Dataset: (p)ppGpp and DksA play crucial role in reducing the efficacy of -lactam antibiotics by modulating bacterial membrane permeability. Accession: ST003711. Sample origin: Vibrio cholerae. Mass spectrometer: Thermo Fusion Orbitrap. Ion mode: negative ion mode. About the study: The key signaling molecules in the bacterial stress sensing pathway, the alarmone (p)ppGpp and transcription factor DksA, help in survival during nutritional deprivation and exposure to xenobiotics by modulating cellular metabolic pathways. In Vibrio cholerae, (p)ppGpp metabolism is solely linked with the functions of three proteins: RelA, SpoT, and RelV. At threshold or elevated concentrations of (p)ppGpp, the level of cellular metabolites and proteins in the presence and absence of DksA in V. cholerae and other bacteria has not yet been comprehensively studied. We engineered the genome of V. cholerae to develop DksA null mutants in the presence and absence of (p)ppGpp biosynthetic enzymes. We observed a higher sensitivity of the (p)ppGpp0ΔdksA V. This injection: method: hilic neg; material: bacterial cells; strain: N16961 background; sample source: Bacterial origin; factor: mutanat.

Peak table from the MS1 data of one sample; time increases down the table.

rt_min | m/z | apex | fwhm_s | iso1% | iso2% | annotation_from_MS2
0.05 | 132.8677 | 2.3e5 | 11 | - | - |
0.05 | 134.8647 | 1.3e5 | 11 | - | - |
0.08 | 134.8659 | 7.5e4 | 11 | - | - |
0.17 | 160.8419 | 2.0e5 | 39 | - | - |
0.17 | 164.8360 | 6.6e4 | 14 | - | - |
0.20 | 162.8390 | 2.0e5 | 37 | - | - |
0.79 | 282.0700 | 1.3e5 | 7 | - | - |
0.79 | 298.1013 | 1.1e5 | 5 | - | - |
0.79 | 561.2331 | 9.9e4 | 5 | - | - |
0.79 | 299.0997 | 8.6e4 | 5 | - | - |
0.79 | 283.0684 | 8.5e4 | 7 | - | - |
0.82 | 116.9284 | 2.5e5 | 11 | - | - |
0.85 | 666.0601 | 5.8e5 | 5 | 44 | 9 |
0.88 | 473.2829 | 1.4e6 | 9 | 30 | 5 | C28H42O4P-
0.88 | 337.2058 | 4.7e5 | 7 | 17 | - |
0.88 | 321.2110 | 1.1e5 | 5 | - | - |
0.88 | 197.8081 | 1.0e5 | 5 | - | - |
0.88 | 339.0810 | 9.3e4 | 5 | - | - |
0.88 | 195.8110 | 8.7e4 | 5 | - | - |
0.91 | 265.1482 | 2.2e7 | 9 | 13 | 4 | C12H26O4S [M-H]-
0.91 | 325.1845 | 1.1e7 | 7 | 19 | 4 | C18H29O3S-
0.91 | 339.2001 | 9.9e6 | 7 | 21 | 4 |
0.91 | 293.1795 | 5.0e6 | 7 | 15 | 4 |
0.91 | 485.2827 | 2.7e6 | 9 | 30 | 4 |
0.91 | 309.1745 | 2.0e6 | 7 | 15 | - |
0.91 | 353.2005 | 9.6e5 | 9 | 16 | 5 |
0.91 | 421.2268 | 8.4e5 | 9 | 21 | 3 | C20H37O7S-
0.91 | 381.2319 | 2.3e5 | 7 | 17 | 4 |
0.91 | 353.2155 | 1.8e5 | 7 | 19 | - |
0.91 | 425.2581 | 9.8e4 | 7 | - | - |
0.91 | 423.1616 | 9.2e4 | 7 | 25 | - |
0.91 | 363.1251 | 9.2e4 | 7 | - | - |
0.91 | 409.1458 | 6.9e4 | 7 | - | - |
0.94 | 311.1689 | 6.2e6 | 7 | 18 | 4 |
0.94 | 297.1531 | 1.6e6 | 7 | 17 | 4 | C16H25O3S-
0.94 | 397.2266 | 3.7e5 | 9 | 17 | - |
0.94 | 441.2528 | 1.4e5 | 7 | 18 | - |
0.94 | 337.1845 | 7.2e4 | 7 | - | - |
0.97 | 719.4868 | 8.5e6 | 7 | 41 | 10 | PG 32:1, C38H73O10P [M-H]-
0.97 | 717.4716 | 3.2e6 | 7 | 41 | - | PG 32:2, C38H71O10P [M-H]-
0.97 | 745.5025 | 3.0e6 | 7 | 45 | 9 | PG 34:2, C40H75O10P [M-H]-
0.97 | 693.4716 | 6.6e5 | 9 | 39 | - |
0.97 | 275.1688 | 2.3e5 | 7 | - | - | C14H27O3S-
0.97 | 162.9823 | 1.1e5 | 7 | - | - |
0.97 | 773.5338 | 7.6e4 | 7 | 47 | - | PG 36:2, C42H79O10P [M-H]-
0.97 | 339.2539 | 6.8e4 | 7 | - | - |
1.00 | 691.4557 | 9.5e5 | 9 | 38 | - |
1.00 | 351.2905 | 6.6e5 | 5 | - | - | C22H39O3-
1.00 | 574.4227 | 8.5e4 | 11 | - | - |
1.03 | 283.2643 | 2.1e7 | 7 | 19 | 2 |
1.03 | 112.9854 | 3.7e6 | 9 | 2 | - |
1.03 | 134.8945 | 7.2e5 | 7 | - | - |
1.03 | 443.2475 | 5.9e5 | 7 | - | - |
1.03 | 295.2644 | 3.9e5 | 5 | - | - |
1.03 | 323.2593 | 3.6e5 | 7 | - | - | C20H35O3-
1.03 | 311.2957 | 2.9e5 | 7 | - | - |
1.03 | 136.8915 | 1.9e5 | 7 | - | - |
1.03 | 381.2415 | 1.6e5 | 5 | - | - |
1.03 | 588.4385 | 1.1e5 | 7 | - | - |
1.03 | 239.1289 | 9.4e4 | 7 | - | - |
1.03 | 135.8946 | 7.3e4 | 7 | - | - |
1.03 | 655.4223 | 6.6e4 | 7 | - | - |
1.05 | 253.2176 | 6.5e7 | 7 | 17 | - |
1.05 | 255.2330 | 5.2e7 | 7 | 17 | 1 |
1.05 | 281.2488 | 1.6e7 | 7 | 19 | - | C18H33O2-
1.05 | 393.2777 | 4.2e6 | 5 | 22 | 31 |
1.05 | 126.9048 | 1.9e6 | 7 | - | - |
1.05 | 611.5258 | 1.6e6 | 5 | - | - | C37H71O6-
1.05 | 630.4857 | 1.6e6 | 5 | 41 | - |
1.05 | 613.5417 | 1.4e6 | 5 | - | - |
1.05 | 269.2487 | 8.7e5 | 7 | 18 | - | C17H33O2-
1.05 | 390.2401 | 6.1e5 | 7 | 20 | - |
1.05 | 351.1945 | 5.7e5 | 7 | 20 | - |
1.05 | 241.2175 | 4.8e5 | 7 | - | - |
1.05 | 353.2100 | 4.3e5 | 7 | - | - |
1.05 | 68.9955 | 4.2e5 | 9 | - | - |
1.05 | 656.5012 | 3.4e5 | 5 | - | - |
1.05 | 658.5170 | 3.2e5 | 5 | - | - |
1.05 | 251.2020 | 2.9e5 | 7 | - | - |
1.05 | 337.1788 | 1.8e5 | 7 | - | - |
1.05 | 543.2965 | 1.7e5 | 5 | - | - |
1.05 | 267.2331 | 1.6e5 | 7 | - | - |
1.05 | 301.2385 | 1.3e5 | 7 | - | - |
1.05 | 379.2256 | 1.2e5 | 7 | - | - |
1.05 | 279.2332 | 1.2e5 | 7 | - | - |
1.05 | 643.4347 | 9.5e4 | 7 | 32 | - |
1.05 | 299.2229 | 8.4e4 | 9 | - | - |
1.05 | 426.2170 | 6.8e4 | 5 | - | - |
1.08 | 389.2910 | 6.1e7 | 7 | 23 | 3 |
1.08 | 227.2017 | 2.7e7 | 7 | 16 | 1 |
1.08 | 374.2451 | 2.6e7 | 7 | 22 | 2 | C21H32N3O3-
1.08 | 434.2661 | 2.4e7 | 7 | 25 | 3 |
1.08 | 417.3222 | 2.2e7 | 7 | 25 | 3 | C23H45O6-
1.08 | 375.2752 | 5.4e6 | 7 | 21 | 2 |
1.08 | 365.2466 | 5.1e6 | 7 | 19 | 33 |
1.08 | 420.2505 | 5.1e6 | 9 | 23 | 3 |
1.08 | 269.2124 | 4.4e6 | 7 | 16 | - |
1.08 | 225.1861 | 3.8e6 | 7 | 16 | - |
1.08 | 410.2217 | 3.1e6 | 7 | 21 | 31 |
1.08 | 583.4943 | 2.4e6 | 7 | 33 | - |
1.08 | 403.3065 | 2.4e6 | 7 | 23 | 3 |
1.08 | 585.5104 | 2.0e6 | 5 | 42 | - | C35H69O6-
1.08 | 372.2758 | 2.0e6 | 7 | 20 | - |
1.08 | 628.4695 | 1.9e6 | 7 | 41 | - |
1.08 | 667.4216 | 1.6e6 | 5 | 41 | - |
1.08 | 602.4540 | 1.3e6 | 7 | 36 | 7 |
1.08 | 641.4059 | 9.9e5 | 5 | 37 | 8 |
1.08 | 400.3069 | 8.9e5 | 7 | 24 | - |
1.08 | 669.4382 | 8.7e5 | 5 | 45 | - |
1.08 | 361.1874 | 7.5e5 | 7 | - | - |
1.08 | 301.1661 | 7.4e5 | 7 | - | - |
1.08 | 297.2436 | 6.4e5 | 9 | 17 | - |
1.08 | 271.2280 | 5.4e5 | 7 | 19 | - |
1.08 | 785.4743 | 3.0e5 | 7 | - | - |
1.08 | 325.1788 | 2.7e5 | 7 | - | - |
1.08 | 277.1810 | 2.1e5 | 9 | - | - |
1.08 | 749.4974 | 2.0e5 | 5 | - | - |
1.08 | 116.9284 | 2.0e5 | 14 | - | - |
1.08 | 644.4643 | 1.6e5 | 5 | - | - |
1.08 | 295.2280 | 1.4e5 | 7 | 22 | - |
1.08 | 387.2753 | 1.4e5 | 5 | - | - |
1.08 | 305.1890 | 1.4e5 | 7 | - | - |
1.08 | 181.9917 | 1.4e5 | 7 | - | - |
1.08 | 213.1861 | 1.3e5 | 11 | - | - |
1.08 | 313.0786 | 9.5e4 | 9 | - | - |
1.08 | 239.2018 | 8.9e4 | 7 | - | - |
1.08 | 787.4705 | 8.7e4 | 9 | - | - |
1.11 | 473.2181 | 4.1e7 | 7 | 29 | 5 |
1.11 | 459.2025 | 5.8e6 | 7 | 28 | 4 |
1.11 | 456.2029 | 2.7e6 | 7 | 25 | 4 |
1.11 | 449.1737 | 2.5e6 | 7 | 25 | 27 |
1.11 | 199.1703 | 1.1e6 | 7 | - | - |
1.11 | 361.2598 | 8.1e5 | 7 | 18 | - | C19H37O6-
1.11 | 243.1967 | 7.3e5 | 7 | - | - |
1.11 | 293.1760 | 6.5e5 | 7 | - | - |
1.11 | 239.0598 | 5.3e5 | 7 | - | - |
1.11 | 267.1967 | 2.7e5 | 7 | - | - |
1.11 | 435.2336 | 2.6e5 | 5 | 42 | - |
1.11 | 347.1716 | 2.4e5 | 7 | - | - |
1.11 | 197.1547 | 2.1e5 | 5 | - | - |
1.11 | 137.0243 | 1.8e5 | 7 | - | - |
1.11 | 323.2230 | 1.6e5 | 9 | - | - |
1.11 | 299.2593 | 1.3e5 | 7 | 18 | - |
1.11 | 491.3591 | 1.1e5 | 5 | - | - |
1.11 | 515.2649 | 9.9e4 | 7 | - | - |
1.11 | 337.1430 | 8.2e4 | 7 | - | - |
1.11 | 287.2229 | 7.9e4 | 7 | - | - |
1.11 | 240.0594 | 7.5e4 | 7 | - | - |
1.11 | 640.3956 | 7.1e4 | 7 | - | - |
1.11 | 211.1340 | 6.7e4 | 7 | - | - |
1.15 | 215.1653 | 5.7e5 | 11 | 11 | - | C12H23O3-
1.15 | 241.1810 | 5.4e5 | 12 | 17 | - | C14H25O3-
1.15 | 171.1390 | 2.3e5 | 7 | - | - |
1.15 | 223.0285 | 2.2e5 | 11 | - | - |
1.15 | 270.2077 | 2.2e5 | 7 | - | - |
1.17 | 183.1026 | 1.3e6 | 7 | 11 | - | C10H15O3-
1.17 | 165.0408 | 5.3e5 | 7 | - | - |
1.17 | 437.2406 | 3.7e5 | 7 | 22 | - |
1.17 | 139.1127 | 3.0e5 | 7 | - | - |
1.17 | 157.1233 | 2.8e5 | 7 | - | - |
1.17 | 151.0399 | 2.8e5 | 7 | - | - |
1.17 | 233.0463 | 2.7e5 | 5 | - | - |
1.17 | 225.0621 | 1.6e5 | 5 | - | - |
1.17 | 213.1497 | 1.5e5 | 7 | - | - |
1.17 | 110.9578 | 1.2e5 | 7 | - | - |
1.17 | 182.0459 | 1.0e5 | 7 | - | - |
1.17 | 489.2130 | 7.2e4 | 7 | - | - |
1.20 | 483.2728 | 4.9e6 | 7 | 24 | - | LPG 16:0, C22H45O9P [M-H]-
1.20 | 481.2573 | 2.5e6 | 7 | 24 | - | LPG 16:1, C22H43O9P [M-H]-
1.20 | 509.2884 | 2.5e6 | 9 | 27 | - |
1.20 | 134.8945 | 4.0e5 | 9 | - | - |
1.20 | 129.0555 | 3.6e5 | 7 | - | - |
1.20 | 253.1447 | 3.1e5 | 7 | - | - |
1.20 | 136.8915 | 1.4e5 | 9 | - | - |
1.20 | 144.0453 | 1.2e5 | 5 | - | - |
1.20 | 163.0763 | 1.0e5 | 7 | - | - |
1.20 | 197.8079 | 8.4e4 | 12 | - | - |
1.20 | 209.1547 | 6.7e4 | 7 | - | - |
1.20 | 195.8109 | 6.6e4 | 20 | - | - |
1.23 | 455.2416 | 2.7e5 | 7 | - | - | LPG 14:0, C20H41O9P [M-H]-
1.23 | 187.1339 | 9.4e4 | 7 | - | - |
1.23 | 144.1109 | 7.0e4 | 41 | - | - |
1.26 | 149.0607 | 9.4e4 | 9 | - | - |
1.26 | 285.1263 | 9.1e4 | 5 | 16 | - |
1.29 | 688.4924 | 1.7e6 | 9 | 39 | 9 |
1.29 | 686.4768 | 1.4e6 | 9 | 39 | - |
1.29 | 714.5079 | 6.7e5 | 9 | 41 | 7 | PE 34:2, C39H74NO8P [M-H]-
1.29 | 660.4612 | 4.9e5 | 7 | 37 | - |
1.29 | 121.0293 | 3.4e5 | 14 | 8 | - |
1.29 | 171.1026 | 2.0e5 | 7 | - | - | C9H15O3-
1.29 | 115.0399 | 1.7e5 | 7 | - | - |
1.29 | 348.2757 | 1.3e5 | 5 | - | - |
1.29 | 131.0712 | 1.2e5 | 7 | - | - | C6H11O3-
1.29 | 211.0104 | 1.2e5 | 5 | - | - |
1.29 | 165.0556 | 1.0e5 | 7 | - | - |
1.29 | 422.2318 | 1.0e5 | 5 | - | - |
1.29 | 297.1345 | 9.6e4 | 7 | - | - |
1.29 | 480.3097 | 9.0e4 | 5 | - | - |
1.29 | 550.2556 | 8.7e4 | 7 | 24 | - |
1.29 | 440.2423 | 8.0e4 | 7 | - | - |
1.29 | 135.0450 | 7.9e4 | 12 | - | - |
1.29 | 357.1557 | 6.8e4 | 7 | - | - |
1.29 | 409.2363 | 6.7e4 | 7 | 17 | - |
1.29 | 215.0925 | 6.6e4 | 7 | - | - |
1.32 | 662.4777 | 2.2e5 | 7 | 39 | 10 | PE 30:0, C35H70NO8P [M-H]-
1.32 | 229.0289 | 1.7e5 | 7 | - | - | C8H9N2O4S-
1.32 | 128.0174 | 1.5e5 | 7 | - | - |
1.32 | 126.0017 | 6.7e4 | 7 | - | - |
1.35 | 149.0276 | 3.5e5 | 11 | 6 | 5 | C5H9O3S-
1.35 | 243.1715 | 2.6e5 | 14 | 12 | - | C12H23N2O3-
1.35 | 127.0399 | 1.2e5 | 11 | - | - |
1.35 | 314.2088 | 7.0e4 | 7 | - | - |
1.38 | 87.0086 | 1.4e5 | 14 | - | - |
1.38 | 217.0031 | 1.3e5 | 14 | - | - |
1.38 | 187.0248 | 8.4e4 | 11 | - | - | C7H7O6-
1.38 | 176.0386 | 7.2e4 | 16 | 8 | - |
1.41 | 147.0661 | 2.6e5 | 11 | 7 | - | C6H11O4-
1.41 | 127.0011 | 8.0e4 | 14 | - | - |
1.44 | 142.9750 | 3.1e5 | 14 | 3 | 8 |
1.44 | 354.1421 | 1.2e5 | 12 | 15 | - | C14H20N5O6-
1.44 | 128.9594 | 7.3e4 | 12 | - | - |
1.47 | 116.9284 | 2.5e5 | 18 | - | - |
1.47 | 257.8192 | 1.8e5 | 7 | - | - |
1.50 | 197.8079 | 2.5e5 | 7 | - | - |
1.50 | 125.0355 | 2.3e5 | 14 | 6 | - |
1.50 | 195.8108 | 2.0e5 | 7 | - | - |
1.50 | 255.8222 | 1.6e5 | 7 | - | - |
1.50 | 153.8685 | 1.3e5 | 9 | - | - |
1.50 | 199.8050 | 1.2e5 | 7 | - | - |
1.50 | 155.8655 | 8.9e4 | 9 | - | - |
1.50 | 330.6998 | 8.5e4 | 9 | - | - |
1.50 | 406.6296 | 6.6e4 | 9 | - | - |
1.50 | 408.6269 | 6.6e4 | 9 | - | - |
1.53 | 134.8945 | 1.1e6 | 14 | - | - |
1.53 | 293.0548 | 5.3e5 | 12 | 11 | 33 |
1.53 | 136.8915 | 3.4e5 | 14 | - | - |
1.53 | 160.8419 | 3.1e5 | 12 | - | - |
1.53 | 162.8390 | 3.1e5 | 12 | 3 | 39 |
1.53 | 330.0976 | 3.0e5 | 16 | 13 | 33 |
1.53 | 92.9278 | 1.7e5 | 23 | - | - |
1.53 | 332.6970 | 1.5e5 | 9 | - | - |
1.53 | 258.7643 | 1.4e5 | 11 | - | - |
1.53 | 135.8946 | 1.3e5 | 14 | - | - |
1.53 | 162.8422 | 1.3e5 | 11 | - | - |
1.53 | 334.6942 | 1.2e5 | 9 | - | - |
1.53 | 220.9710 | 9.5e4 | 12 | - | - |
1.53 | 256.7672 | 9.5e4 | 11 | - | - |
1.53 | 184.8314 | 9.3e4 | 11 | - | - |
1.53 | 182.8345 | 9.1e4 | 12 | - | - |
1.53 | 194.9059 | 7.8e4 | 7 | - | - |
1.53 | 260.7615 | 7.3e4 | 11 | - | - |
1.56 | 277.0598 | 4.1e5 | 14 | 12 | 33 |
1.56 | 309.0843 | 2.7e5 | 18 | 12 | - | C12H13N4O6-
1.56 | 94.9249 | 1.1e5 | 23 | - | - |
1.59 | 108.9018 | 8.5e5 | 62 | - | - |
1.59 | 110.8989 | 5.9e5 | 62 | - | - |
1.59 | 345.0609 | 8.4e4 | 18 | 13 | 33 | C12H14ClN4O6-
1.59 | 229.1558 | 7.0e4 | 39 | 13 | - |
1.62 | 112.8958 | 9.8e4 | 60 | - | - |
1.62 | 158.9390 | 7.4e4 | 18 | - | - |
1.74 | 166.0509 | 8.0e4 | 20 | 8 | - | C8H8NO3-
1.77 | 111.0198 | 5.0e6 | 20 | 4 | - | C4H3N2O2-
1.80 | 263.0442 | 1.3e5 | 28 | 11 | - |
1.80 | 146.9965 | 7.1e4 | 20 | - | - |
2.00 | 694.0016 | 7.3e4 | 32 | - | - |
2.03 | 301.9828 | 6.8e4 | 30 | - | - |
2.06 | 478.2942 | 9.9e4 | 12 | 21 | - | LPE 18:1, C23H46NO7P [M-H]-
2.06 | 462.9896 | 9.4e4 | 32 | 42 | 57 |
2.09 | 72.9429 | 4.1e5 | 36 | - | - |
2.09 | 123.9491 | 1.7e5 | 28 | - | - |
2.09 | 452.2785 | 1.4e5 | 12 | 22 | - | LPE 16:0, C21H44NO7P [M-H]-
2.09 | 836.0095 | 1.1e5 | 34 | - | - |
2.12 | 70.9459 | 4.8e5 | 36 | - | - |
2.12 | 142.9728 | 4.3e5 | 34 | - | - |
2.12 | 195.9761 | 2.3e5 | 34 | - | - |
2.12 | 87.9724 | 2.3e5 | 32 | - | - |
2.12 | 125.9462 | 1.5e5 | 34 | - | - |
2.12 | 144.9698 | 1.4e5 | 32 | - | - |
2.12 | 197.9732 | 1.1e5 | 36 | - | - |
2.12 | 450.2629 | 1.1e5 | 16 | 26 | - | LPE 16:1, C21H42NO7P [M-H]-
2.12 | 74.9400 | 7.3e4 | 36 | - | - |
2.12 | 695.9987 | 7.3e4 | 30 | 15 | - |
2.12 | 837.5072 | 7.0e4 | 32 | - | - |
2.15 | 837.3410 | 8.3e4 | 34 | 22 | 80 |
2.15 | 836.6752 | 8.1e4 | 34 | - | - |
2.15 | 838.6723 | 7.8e4 | 34 | 96 | - |
2.18 | 838.0065 | 1.6e5 | 34 | 47 | 52 |
2.18 | 694.6674 | 7.9e4 | 34 | - | - |
2.21 | 140.9757 | 4.5e5 | 30 | - | - |
2.21 | 89.9695 | 1.5e5 | 30 | - | - |
2.21 | 328.4844 | 6.7e4 | 21 | - | - |
2.24 | 80.9747 | 1.7e5 | 21 | - | - |
2.24 | 193.9791 | 1.7e5 | 34 | - | - |
2.24 | 94.9903 | 1.1e5 | 23 | - | - |
2.24 | 695.3330 | 9.1e4 | 32 | 18 | - |
2.24 | 82.9717 | 8.7e4 | 21 | - | - |
2.24 | 329.4829 | 7.3e4 | 27 | - | - |
2.30 | 117.0192 | 4.6e5 | 20 | 4 | - | C4H5O4-
2.30 | 112.9854 | 9.3e4 | 21 | - | - |
2.30 | 102.0195 | 8.3e4 | 23 | - | - |
2.33 | 101.0242 | 8.8e5 | 7 | 4 | - | C4H5O3-
2.33 | 116.0351 | 1.2e5 | 25 | - | - | C4H6NO3-
2.33 | 129.0556 | 8.3e4 | 39 | - | - | C6H9O3-
2.36 | 75.0086 | 1.2e5 | 28 | - | - |
2.39 | 171.0078 | 3.7e5 | 12 | 6 | 32 |
2.39 | 257.0435 | 3.2e5 | 23 | 9 | 33 |
2.39 | 360.0718 | 1.6e5 | 25 | - | - | C12H15ClN5O6-
2.39 | 190.0179 | 1.6e5 | 7 | - | - | C6H8NO4S-
2.42 | 279.0391 | 1.5e7 | 12 | 10 | 33 |
2.42 | 122.0246 | 7.4e6 | 9 | 7 | - |
2.42 | 302.0662 | 2.9e5 | 9 | 11 | 33 |
2.42 | 229.1558 | 2.5e5 | 7 | 11 | - | C11H21N2O3-
2.42 | 160.8419 | 1.8e5 | 18 | - | - |
2.42 | 162.8390 | 1.7e5 | 19 | - | - |
2.42 | 280.0366 | 8.5e4 | 12 | - | - |
2.42 | 133.0505 | 7.7e4 | 14 | - | - |
2.42 | 115.0035 | 7.1e4 | 12 | - | - |
2.45 | 145.0505 | 2.5e6 | 7 | 6 | 1 |
2.45 | 318.8731 | 1.4e5 | 16 | 5 | 96 |
2.45 | 127.0399 | 1.0e5 | 11 | - | - |
2.45 | 184.8315 | 7.9e4 | 12 | - | - |
2.45 | 182.8345 | 7.7e4 | 14 | - | - |
2.45 | 101.0606 | 6.9e4 | 46 | - | - |
2.48 | 155.0097 | 5.0e6 | 7 | 5 | 1 | C5H3N2O4-
2.48 | 111.0198 | 2.5e6 | 7 | 4 | - |
2.48 | 399.0794 | 2.1e6 | 7 | 15 | - |
2.48 | 430.1104 | 1.2e5 | 7 | - | - |
2.48 | 135.8946 | 8.6e4 | 41 | - | - |
2.48 | 332.6971 | 6.5e4 | 18 | - | - |
2.51 | 89.0242 | 4.4e6 | 7 | 3 | 1 |
2.51 | 134.8945 | 7.6e5 | 16 | - | - |
2.51 | 333.0941 | 2.4e5 | 9 | 12 | - | C12H17N2O9-
2.51 | 197.8079 | 7.3e4 | 28 | - | - |
2.51 | 162.9569 | 7.3e4 | 9 | - | - |
2.51 | 189.0339 | 6.8e4 | 7 | - | - |
2.53 | 135.0310 | 3.7e6 | 18 | 6 | - | C5H3N4O-
2.53 | 156.9907 | 4.3e5 | 11 | - | - |
2.53 | 136.8915 | 2.3e5 | 46 | - | - |
2.53 | 134.0471 | 1.1e5 | 39 | - | - |
2.56 | 282.8963 | 1.2e5 | 21 | - | - |
2.56 | 325.0791 | 1.2e5 | 7 | 15 | - |
2.56 | 284.8935 | 9.6e4 | 21 | - | - |
2.56 | 258.7643 | 7.8e4 | 18 | - | - |
2.59 | 281.0420 | 2.6e5 | 9 | 8 | - |
2.59 | 279.0812 | 1.4e5 | 9 | - | - |
2.59 | 278.9910 | 1.2e5 | 9 | - | - |
2.59 | 279.0914 | 1.2e5 | 14 | - | - |
2.59 | 279.0979 | 1.1e5 | 11 | - | - |
2.59 | 279.0948 | 1.1e5 | 11 | - | - |
2.59 | 215.1400 | 7.5e4 | 7 | - | - |
2.62 | 243.0624 | 4.7e6 | 25 | 10 | 1 |
2.62 | 135.0311 | 4.2e6 | 11 | 5 | - | C5H3N4O-
2.62 | 306.0580 | 2.3e5 | 23 | 9 | - |
2.62 | 286.1772 | 1.0e5 | 11 | 14 | - |
2.62 | 231.0446 | 7.9e4 | 9 | - | - |
2.62 | 327.0238 | 7.1e4 | 16 | 10 | 10 |
2.65 | 289.0678 | 5.1e5 | 16 | 10 | 2 |
2.65 | 208.9638 | 8.9e4 | 18 | - | - |
2.65 | 379.1009 | 7.3e4 | 16 | 14 | - |
2.71 | 274.0935 | 9.6e6 | 9 | 12 | 1 | C11H16NO7-
2.71 | 549.1939 | 1.4e6 | 7 | 24 | 5 | C22H33N2O14-
2.71 | 518.1628 | 1.0e6 | 9 | 22 | 5 |
2.71 | 310.0700 | 9.2e5 | 9 | 12 | 31 | C11H17ClNO7-
2.71 | 303.0835 | 4.3e5 | 23 | - | - |
2.71 | 348.0259 | 2.3e5 | 7 | 10 | 34 |
2.71 | 337.0890 | 1.2e5 | 9 | 14 | - | C11H17N2O10-
2.71 | 421.9585 | 6.6e4 | 9 | - | - |
2.77 | 300.1818 | 4.7e5 | 7 | 16 | - | C15H26NO5-
2.77 | 324.0951 | 2.7e5 | 32 | 11 | - | C12H14N5O6-
2.80 | 218.1034 | 9.5e5 | 7 | 9 | - | C9H17NO5 [M-H]-
2.80 | 152.9957 | 8.4e5 | 5 | - | - |
2.80 | 231.1351 | 4.8e5 | 7 | 10 | - | C10H19N2O4-
2.80 | 160.0614 | 3.6e5 | 7 | - | - | C6H11NO4 [M-H]-
2.80 | 421.1102 | 3.3e5 | 9 | 16 | - |
2.80 | 254.0803 | 1.3e5 | 7 | - | - | C9H17NO5 [M+Cl]-
2.80 | 343.1988 | 1.3e5 | 9 | - | - |
2.80 | 302.1723 | 8.3e4 | 7 | - | - |
2.80 | 372.1050 | 7.9e4 | 5 | - | - |
2.80 | 197.0092 | 7.6e4 | 9 | - | - |
2.80 | 357.2145 | 7.5e4 | 11 | 24 | - |
2.83 | 283.0686 | 3.3e6 | 9 | 11 | - |
2.83 | 128.0352 | 3.2e6 | 7 | 6 | - |
2.83 | 177.0404 | 2.0e6 | 11 | 7 | 1 |
2.83 | 146.0457 | 1.0e6 | 7 | - | - |
2.83 | 137.0355 | 5.3e5 | 7 | - | - | C6H5N2O2-
2.83 | 87.0086 | 3.8e5 | 11 | 3 | - |
2.83 | 258.1461 | 3.5e5 | 9 | - | - | C11H20N3O4-
2.83 | 217.1194 | 3.5e5 | 7 | - | - | C9H17N2O4-
2.83 | 187.0976 | 2.4e5 | 9 | 11 | - |
2.83 | 288.1566 | 2.4e5 | 7 | 12 | - | C12H22N3O5-
2.83 | 131.0348 | 2.4e5 | 20 | 5 | - | C5H7O4-
2.83 | 75.0086 | 1.7e5 | 11 | - | - |
2.83 | 274.1411 | 1.6e5 | 9 | - | - | C11H20N3O5-
2.83 | 244.1304 | 1.6e5 | 9 | - | - | C10H18N3O4-
2.83 | 187.0724 | 1.6e5 | 7 | - | - |
2.83 | 116.0352 | 1.5e5 | 7 | - | - |
2.83 | 357.0011 | 1.4e5 | 7 | - | - |
2.83 | 211.0014 | 1.4e5 | 7 | - | - |
2.83 | 171.0298 | 1.2e5 | 9 | - | - |
2.83 | 201.1245 | 1.1e5 | 7 | - | - |
